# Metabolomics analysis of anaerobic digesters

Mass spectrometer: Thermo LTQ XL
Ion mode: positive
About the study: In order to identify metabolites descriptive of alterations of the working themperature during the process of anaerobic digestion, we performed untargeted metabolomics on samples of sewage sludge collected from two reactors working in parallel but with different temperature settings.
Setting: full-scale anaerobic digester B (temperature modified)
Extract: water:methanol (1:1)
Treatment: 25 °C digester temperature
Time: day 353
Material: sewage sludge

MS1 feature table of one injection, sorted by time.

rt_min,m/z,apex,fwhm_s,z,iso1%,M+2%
0.89,316.211,1.7e4,5,-,-,-
0.90,165.109,1.8e4,13,-,-,-
0.90,358.367,1.5e4,10,-,-,-
0.90,166.106,1.3e4,10,-,-,-
0.92,356.352,1.2e4,10,-,-,-
0.95,227.175,3.9e4,13,-,-,-
0.96,372.347,1.1e4,17,-,-,-
0.98,302.305,2.1e4,10,-,-,-
0.99,330.336,1.6e4,14,-,-,-
1.02,83.060,4.9e4,13,-,-,-
1.02,131.081,9.6e3,13,-,-,-
1.02,732.000,7.1e3,19,-,-,-
1.04,74.096,7.7e4,34,-,-,-
1.04,83.060,6.5e4,35,-,-,-
1.04,114.091,2.0e4,20,-,-,-
1.04,339.047,7.3e3,9,-,-,-
1.05,124.040,8.6e3,13,-,-,-
1.05,143.063,7.7e3,8,-,-,-
1.07,232.043,2.2e4,51,-,-,-
1.07,71.037,8.2e3,7,-,-,-
1.07,463.302,8.0e3,15,-,-,-
1.08,165.113,1.3e4,6,-,-,-
1.08,89.059,9.4e3,12,-,-,-
1.08,105.090,8.3e3,49,-,-,-
1.10,230.046,1.9e4,22,-,-,-
1.10,378.321,1.2e4,39,-,-,-
1.10,81.044,8.6e3,16,-,-,-
1.10,56.049,7.5e3,25,-,-,-
1.13,195.122,1.7e5,6,-,-,-
1.13,141.066,9.2e3,17,-,-,-
1.14,122.096,1.3e4,9,-,-,-
1.16,82.052,1.1e4,15,-,-,-
1.16,81.044,8.8e3,18,-,-,-
1.17,709.072,1.0e5,54,-,-,-
1.17,172.152,7.2e3,5,-,-,-
1.19,173.078,9.7e3,26,-,-,-
1.19,605.037,7.3e3,15,-,-,-
1.22,199.180,8.6e3,23,-,-,-
1.22,122.096,8.2e3,9,-,-,-
1.23,287.113,1.2e4,4,-,-,-
1.25,151.096,8.4e4,27,-,-,-
1.25,338.050,8.3e4,54,-,-,-
1.25,452.393,1.2e4,19,-,-,-
1.25,419.277,8.5e3,8,-,-,-
1.26,181.037,3.7e4,51,-,-,-
1.26,234.040,9.5e3,38,-,-,-
1.28,718.057,6.9e3,18,-,-,-
1.30,124.087,1.1e4,5,-,-,-
1.33,217.104,2.9e4,32,-,-,-
1.34,306.263,1.9e4,23,-,-,-
1.36,168.122,3.6e4,28,-,-,-
1.36,342.044,2.7e4,55,-,-,-
1.36,287.116,1.5e4,13,-,-,-
1.36,607.032,7.9e3,16,-,-,-
1.37,719.057,4.2e4,56,-,-,-
1.37,721.054,1.5e4,38,-,-,-
1.37,512.414,8.2e3,66,-,-,-
1.39,210.133,2.8e4,26,-,-,-
1.39,468.388,1.3e4,34,-,-,-
1.40,713.066,2.1e5,55,-,-,-
1.40,164.109,1.6e5,25,-,-,-
1.40,458.346,4.3e4,122,1,32,-
1.40,707.075,2.4e4,55,-,-,-
1.40,232.029,7.2e3,18,-,-,-
1.42,711.069,1.8e5,55,-,-,-
1.42,89.059,1.8e4,6,-,-,-
1.42,133.085,1.1e4,30,-,-,-
1.42,285.032,9.2e3,42,-,-,-
1.42,105.042,8.2e3,44,-,-,-
1.45,287.043,4.1e4,53,-,-,-
1.46,195.122,2.3e5,33,-,-,-
1.46,196.066,1.0e4,15,-,-,-
1.46,424.362,9.5e3,27,-,-,-
1.46,215.088,7.9e3,38,-,-,-
1.48,715.063,1.8e5,55,-,-,-
1.48,175.096,4.0e4,21,-,-,-
1.49,81.044,8.6e3,9,-,-,-
1.51,196.125,1.9e4,36,-,-,-
1.51,289.040,1.6e4,55,-,-,-
1.52,88.063,1.8e4,35,-,-,-
1.52,82.052,9.5e3,15,-,-,-
1.54,60.044,2.1e5,5,-,-,-
1.54,340.047,6.6e4,54,-,-,-
1.54,212.149,4.3e4,36,-,-,-
1.54,336.053,4.0e4,54,-,-,-
1.54,415.324,9.8e3,19,-,-,-
1.55,79.989,2.2e5,56,-,-,-
1.55,114.091,1.6e4,50,-,-,-
1.55,304.299,9.5e3,38,-,-,-
1.55,165.113,8.3e3,23,-,-,-
1.55,194.069,7.7e3,53,-,-,-
1.57,177.043,1.7e5,51,-,-,-
1.57,179.040,1.7e5,50,-,-,-
1.58,71.037,9.5e3,32,-,-,-
1.58,733.996,8.2e3,52,-,-,-
1.60,82.052,7.7e3,4,-,-,-
1.61,60.044,2.1e5,10,-,-,-
1.61,712.065,1.2e4,12,-,-,-
1.66,285.046,6.3e4,54,-,-,-
1.66,283.049,4.3e4,54,-,-,-
1.66,716.060,9.3e3,57,-,-,-
1.67,59.060,3.7e5,7,-,-,-
1.67,717.060,9.7e4,55,-,-,-
1.67,482.404,1.7e4,81,1,31,-
1.67,81.044,1.3e4,5,-,-,-
1.67,234.040,1.0e4,22,-,-,-
1.67,735.993,9.1e3,25,-,-,-
1.69,175.096,3.2e4,7,-,-,-
1.69,502.372,3.2e4,55,-,-,-
1.70,88.063,1.6e4,14,-,-,-
1.72,89.059,1.4e4,10,-,-,-
1.72,397.293,1.2e4,7,-,-,-
1.72,285.031,1.1e4,9,-,-,-
1.72,283.034,7.6e3,13,-,-,-
1.74,82.052,8.1e3,32,-,-,-
1.75,526.430,1.2e4,9,-,-,-
1.75,408.367,8.9e3,31,-,-,-
1.75,590.425,7.4e3,22,-,-,-
1.77,714.063,2.0e4,37,-,-,-
1.80,419.276,7.2e3,17,-,-,-
1.81,305.156,8.7e3,15,-,-,-
1.83,59.060,2.5e5,6,-,-,-
1.84,60.044,1.9e5,13,-,-,-
1.84,261.130,1.8e4,26,-,-,-
1.86,496.419,9.5e3,18,-,-,-
1.86,199.188,8.1e3,7,-,-,-
1.89,136.061,2.6e4,6,-,-,-
1.93,259.115,8.3e3,27,-,-,-
1.97,59.060,2.4e5,5,-,-,-
1.98,64.015,2.3e5,5,-,-,-
1.98,239.148,6.3e4,58,-,-,-
2.00,96.921,8.3e3,14,-,-,-
2.00,264.101,8.0e3,21,-,-,-
2.01,88.075,2.2e5,17,-,-,-
2.03,266.124,1.8e4,25,-,-,-
2.03,252.102,8.4e3,10,-,-,-
2.04,168.065,8.1e3,27,-,-,-
2.07,214.016,7.9e3,17,-,-,-
2.09,74.096,5.5e4,38,-,-,-
2.09,96.921,1.2e4,11,-,-,-
2.09,240.152,8.5e3,28,-,-,-
2.09,286.106,7.0e3,10,-,-,-
2.10,256.175,3.7e4,65,-,-,-
2.10,123.092,1.6e4,13,-,-,-
2.10,105.042,7.9e3,45,-,-,-
2.14,64.015,2.4e5,7,-,-,-
2.15,254.159,2.4e4,32,-,-,-
2.15,219.122,1.9e4,48,-,-,-
2.15,111.066,1.5e4,23,-,-,-
2.15,165.113,8.0e3,19,-,-,-
2.17,60.044,2.7e5,7,-,-,-
2.17,286.107,8.7e3,16,-,-,-
2.20,252.103,1.5e4,10,-,-,-
2.23,124.087,7.1e3,7,-,-,-
2.24,60.044,3.1e5,7,-,-,-
2.24,88.075,2.6e5,5,-,-,-
2.24,136.061,1.2e5,6,-,-,-
2.24,81.987,1.8e4,27,-,-,-
2.24,165.113,8.2e3,11,-,-,-
2.24,143.081,7.8e3,13,-,-,-
2.26,64.015,3.3e5,18,-,-,-
2.29,101.070,3.1e4,33,-,-,-
2.31,114.091,1.0e4,7,-,-,-
2.35,227.175,4.4e4,37,1,15,-
2.37,159.043,8.4e4,35,-,-,-
2.37,141.065,7.7e3,5,-,-,-
2.37,196.027,7.0e3,52,-,-,-
2.38,88.075,3.1e5,14,-,-,-
2.38,137.045,2.6e5,6,-,-,-
2.38,287.116,5.7e4,56,-,-,-
2.38,118.086,1.2e4,8,-,-,-
2.38,81.044,1.1e4,12,-,-,-
2.40,136.061,2.3e5,9,-,-,-
2.42,268.097,1.7e4,5,-,-,-
2.42,713.067,1.7e4,20,-,-,-
2.43,252.102,1.6e4,12,-,-,-
2.46,60.044,3.4e5,8,-,-,-
2.46,64.015,3.3e5,8,-,-,-
2.46,101.071,2.7e4,8,-,-,-
2.46,96.921,1.1e4,23,-,-,-
2.48,145.096,5.1e4,37,-,-,-
2.48,111.066,1.9e4,7,-,-,-
2.49,286.121,7.0e3,15,-,-,-
2.51,136.061,3.2e5,9,-,-,-
2.51,252.118,1.0e4,24,-,-,-
2.54,199.038,9.9e3,16,-,-,-
2.54,475.324,7.2e3,41,-,-,-
2.56,415.324,9.6e3,22,-,-,-
2.57,253.112,2.2e5,33,-,-,-
2.57,146.980,3.0e4,49,-,-,-
2.57,397.294,1.0e4,59,-,-,-
2.59,88.075,2.9e5,5,-,-,-
2.59,244.190,1.0e4,32,-,-,-
2.59,252.122,7.8e3,18,-,-,-
2.60,152.959,1.0e4,9,-,-,-
2.62,74.096,4.4e4,11,-,-,-
2.65,148.096,3.9e4,40,-,-,-
2.65,286.118,1.4e4,4,-,-,-
2.66,60.044,3.3e5,7,-,-,-
2.66,88.075,3.0e5,4,-,-,-
